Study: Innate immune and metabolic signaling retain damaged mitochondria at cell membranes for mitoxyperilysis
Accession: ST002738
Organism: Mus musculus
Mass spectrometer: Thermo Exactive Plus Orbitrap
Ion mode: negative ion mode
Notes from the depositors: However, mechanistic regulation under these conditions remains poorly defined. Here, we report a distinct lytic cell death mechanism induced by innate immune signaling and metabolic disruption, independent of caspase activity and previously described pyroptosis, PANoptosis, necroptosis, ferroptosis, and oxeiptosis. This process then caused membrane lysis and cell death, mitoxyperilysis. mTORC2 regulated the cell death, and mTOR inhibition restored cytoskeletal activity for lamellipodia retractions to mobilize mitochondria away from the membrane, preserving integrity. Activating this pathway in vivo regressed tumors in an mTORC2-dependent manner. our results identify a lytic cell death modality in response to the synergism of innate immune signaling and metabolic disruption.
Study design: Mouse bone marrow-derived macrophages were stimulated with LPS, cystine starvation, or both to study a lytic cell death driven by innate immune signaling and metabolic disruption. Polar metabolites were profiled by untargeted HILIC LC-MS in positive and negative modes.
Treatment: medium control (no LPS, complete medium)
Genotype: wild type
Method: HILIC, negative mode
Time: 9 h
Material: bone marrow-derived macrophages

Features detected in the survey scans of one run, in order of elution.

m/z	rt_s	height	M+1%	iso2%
585.3414	769	7.4e5	29	-
465.1810	769	1.5e5	-	-
259.1296	769	1.3e5	-	-
298.0696	769	1.1e5	-	-
501.1575	769	1.0e5	-	-
294.0367	769	6.6e4	-	-
203.0505	769	6.5e4	-	-
223.0164	769	5.2e4	-	-
154.0623	769	4.8e4	-	-
585.3051	772	2.4e5	-	-
162.0422	772	1.4e5	-	-
316.1665	772	1.1e5	-	-
293.0656	772	7.7e4	-	-
89.0020	772	6.9e4	-	-
89.0338	772	6.5e4	-	-
125.9463	772	5.1e4	-	-
583.3256	774	7.8e5	33	-
569.2737	774	2.7e5	32	-
201.0535	774	1.8e5	-	-
340.2242	774	6.1e4	-	-
227.1037	774	5.3e4	-	-
148.9911	776	1.6e5	-	-
229.0482	776	1.2e5	-	-
290.0879	776	1.2e5	-	-
89.0333	776	7.8e4	-	-
451.1652	776	7.3e4	-	-
89.0463	776	6.7e4	-	-
300.0671	776	5.4e4	-	-
231.0454	776	4.3e4	-	-
89.0163	776	4.2e4	-	-
411.1076	779	7.3e5	26	32
277.1555	779	5.9e5	15	-
241.1193	779	5.7e5	9	-
205.0173	779	4.0e5	6	-
226.9684	779	3.6e5	-	-
263.0226	779	3.5e5	9	-
262.0597	779	3.1e5	8	35
669.4882	779	8.0e4	-	-
224.0597	779	6.8e4	-	-
89.0154	779	6.1e4	-	-
